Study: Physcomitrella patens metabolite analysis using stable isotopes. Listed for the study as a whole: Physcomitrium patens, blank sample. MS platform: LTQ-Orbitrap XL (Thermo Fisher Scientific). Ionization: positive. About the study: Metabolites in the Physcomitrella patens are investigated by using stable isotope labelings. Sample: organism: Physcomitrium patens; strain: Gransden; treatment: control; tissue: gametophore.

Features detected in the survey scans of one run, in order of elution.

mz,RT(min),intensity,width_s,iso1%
460.203,14.10,1.9e4,10,-
544.224,14.10,1.8e4,8,-
263.096,14.13,9.8e4,8,12
227.983,14.16,1.2e5,10,-
119.070,14.16,1.1e5,5,-
199.988,14.16,1.1e5,9,-
303.884,14.16,1.1e5,7,-
233.980,14.16,9.2e4,9,7
230.985,14.16,8.8e4,10,-
191.954,14.16,7.3e4,10,-
149.956,14.16,6.6e4,7,-
101.060,14.16,6.4e4,5,9
112.018,14.16,5.9e4,9,-
327.926,14.16,4.2e4,5,-
184.986,14.16,4.0e4,9,-
471.227,14.16,3.2e4,5,-
217.957,14.16,3.1e4,7,-
237.977,14.16,3.0e4,10,-
265.972,14.16,2.8e4,10,-
250.991,14.16,2.7e4,12,-
260.975,14.16,2.5e4,10,-
274.007,14.16,2.2e4,12,-
184.961,14.16,2.0e4,12,-
209.964,14.16,1.7e4,10,-
204.985,14.16,1.7e4,9,-
306.999,14.16,1.7e4,10,-
325.318,14.16,1.6e4,19,-
252.207,14.19,1.1e5,17,14
163.148,14.19,9.0e4,9,11
325.285,14.19,4.1e4,12,15
375.061,14.19,3.0e4,13,16
334.035,14.19,2.0e4,13,-
163.135,14.19,1.9e4,13,23
163.137,14.19,1.8e4,11,24
163.169,14.19,1.8e4,15,-
163.167,14.19,1.6e4,13,-
166.086,14.22,1.0e5,28,-
163.155,14.22,9.6e4,11,15
266.223,14.22,7.9e4,19,15
210.160,14.22,7.7e4,17,-
605.412,14.22,7.3e4,9,30
163.156,14.22,7.0e4,9,11
163.145,14.22,5.6e4,9,18
163.159,14.22,4.5e4,14,20
303.210,14.22,3.5e4,7,-
163.162,14.22,2.3e4,9,20
163.141,14.22,2.1e4,17,-
164.152,14.22,2.1e4,17,-
144.048,14.25,1.3e5,5,6
281.123,14.25,1.3e5,11,9
578.266,14.25,5.5e4,9,30
561.239,14.25,5.4e4,9,22
188.538,14.25,4.2e4,11,-
163.161,14.25,2.7e4,17,17
303.105,14.25,2.6e4,11,-
351.087,14.25,1.7e4,11,-
326.181,14.28,5.4e4,12,12
335.042,14.28,2.3e4,11,-
325.113,14.31,3.8e4,13,-
487.166,14.31,3.1e4,11,-
642.224,14.35,1.0e5,9,21
665.269,14.35,9.0e4,9,61
305.087,14.35,4.6e4,11,11
479.187,14.38,6.4e4,11,19
181.073,14.38,4.7e4,9,16
305.001,14.38,3.9e4,12,-
230.024,14.38,3.0e4,12,-
625.743,14.38,2.7e4,9,63
255.006,14.38,1.8e4,12,-
263.975,14.38,1.7e4,14,-
345.265,14.42,1.2e5,14,18
173.136,14.42,1.2e5,14,18
279.101,14.42,7.4e4,12,8
189.149,14.42,5.8e4,12,25
493.130,14.42,5.1e4,10,18
371.316,14.42,4.1e4,849,22
377.291,14.42,3.3e4,12,19
245.066,14.47,3.4e4,10,-
706.276,14.47,2.9e4,10,28
158.003,14.51,1.3e5,10,-
632.289,14.51,1.1e5,13,23
121.086,14.51,1.0e5,10,-
138.112,14.51,2.1e4,10,-
312.155,14.55,1.1e5,13,14
171.149,14.59,1.2e5,23,-
163.133,14.59,5.8e4,46,-
286.074,14.59,3.4e4,13,-
339.129,14.59,1.9e4,10,-
456.154,14.64,6.6e4,10,-
922.389,14.64,2.8e4,9,46
426.179,14.64,1.8e4,10,-
370.134,14.68,1.0e5,9,12
563.730,14.68,8.2e4,12,53
353.108,14.68,6.9e4,9,11
1126.452,14.68,3.9e4,12,46
335.097,14.68,3.4e4,9,-
862.300,14.68,2.1e4,9,70
449.224,14.72,1.9e4,11,-
211.573,14.74,1.2e5,10,17
120.081,14.74,8.0e4,6,-
195.154,14.74,7.0e4,17,-
422.138,14.74,6.5e4,10,14
389.305,14.74,2.8e4,17,-
188.141,14.77,7.1e4,15,25
375.276,14.77,5.5e4,13,24
195.646,14.77,2.1e4,13,-
194.639,14.80,9.9e4,12,-
321.166,14.80,8.0e4,17,-
388.271,14.80,3.2e4,12,-
589.283,14.80,2.4e4,15,19
260.139,14.82,5.4e4,13,-
330.218,14.82,4.6e4,15,22
166.077,14.82,3.0e4,9,-
149.060,14.82,2.7e4,6,-
573.190,14.82,2.5e4,8,-
422.159,14.82,2.1e4,11,-
195.160,14.82,2.1e4,13,23
547.250,14.85,1.5e5,8,31
220.118,14.85,7.3e4,10,-
389.302,14.85,5.2e4,11,12
389.282,14.85,4.7e4,13,16
466.171,14.85,4.0e4,8,-
389.278,14.85,3.9e4,13,19
332.699,14.85,3.9e4,8,30
628.223,14.85,2.3e4,8,-
204.123,14.85,1.9e4,8,-
437.064,14.85,1.9e4,10,-
348.174,14.85,1.8e4,10,-
103.054,14.85,1.7e4,6,-
404.153,14.85,1.7e4,8,-
302.186,14.87,5.1e4,15,-
174.591,14.87,4.0e4,11,-
167.083,14.87,2.6e4,9,-
401.017,14.87,2.6e4,10,-
301.092,14.87,2.4e4,10,-
298.090,14.87,2.0e4,9,-
325.113,14.87,1.9e4,14,-
189.149,14.87,1.9e4,11,-
412.082,14.87,1.8e4,8,-
480.171,14.87,1.7e4,11,-
204.132,14.87,1.7e4,10,-
556.364,14.87,1.7e4,9,-
389.271,14.87,1.6e4,15,-
205.125,14.90,6.5e4,10,22
494.187,14.90,4.7e4,10,15
243.183,14.90,3.7e4,10,34
485.359,14.90,2.2e4,10,32
683.386,14.93,5.1e4,9,30
195.146,14.93,4.8e4,8,-
281.107,14.93,3.4e4,11,-
460.181,14.93,3.2e4,9,-
277.092,14.93,3.0e4,9,-
700.788,14.96,4.2e4,9,77
431.112,14.96,2.9e4,9,-
231.050,14.96,2.4e4,8,-
295.129,14.96,1.8e4,8,-
195.123,14.99,5.5e4,12,-
560.209,15.03,2.7e4,9,-
223.660,15.03,1.9e4,17,-
149.045,15.03,1.9e4,9,-
286.074,15.05,5.8e4,9,-
310.150,15.05,4.0e4,15,-
422.159,15.05,2.1e4,9,-
578.404,15.08,2.6e4,10,-
170.114,15.08,2.2e4,16,-
170.198,15.11,3.3e4,12,-
361.260,15.11,2.9e4,12,-
578.478,15.11,2.4e4,12,-
293.123,15.11,2.1e4,6,-
339.228,15.11,1.9e4,21,-
181.133,15.13,1.1e5,11,21
170.180,15.13,9.7e4,12,-
171.160,15.13,9.3e4,10,35
170.139,15.13,9.2e4,9,20
339.274,15.13,4.6e4,14,-
170.189,15.13,4.5e4,14,-
339.255,15.13,4.3e4,9,-
339.370,15.13,4.0e4,8,-
339.355,15.13,3.2e4,19,-
170.207,15.13,3.1e4,14,-
170.110,15.13,3.0e4,16,-
339.270,15.13,2.9e4,17,-
170.208,15.13,2.8e4,19,-
170.108,15.13,2.3e4,14,-
578.544,15.13,2.0e4,6,-
195.123,15.13,1.9e4,13,-
170.269,15.13,1.7e4,9,-
170.172,15.16,1.2e5,16,16
170.175,15.16,9.1e4,12,24
170.183,15.16,9.0e4,11,16
170.135,15.16,8.4e4,9,14
170.145,15.16,8.0e4,13,26
170.144,15.16,7.8e4,17,27
170.136,15.16,7.3e4,11,17
339.348,15.16,5.3e4,16,-
170.417,15.16,4.3e4,9,-
339.268,15.16,4.1e4,14,-
339.358,15.16,4.1e4,11,-
339.380,15.16,4.0e4,12,-
339.240,15.16,3.9e4,11,-
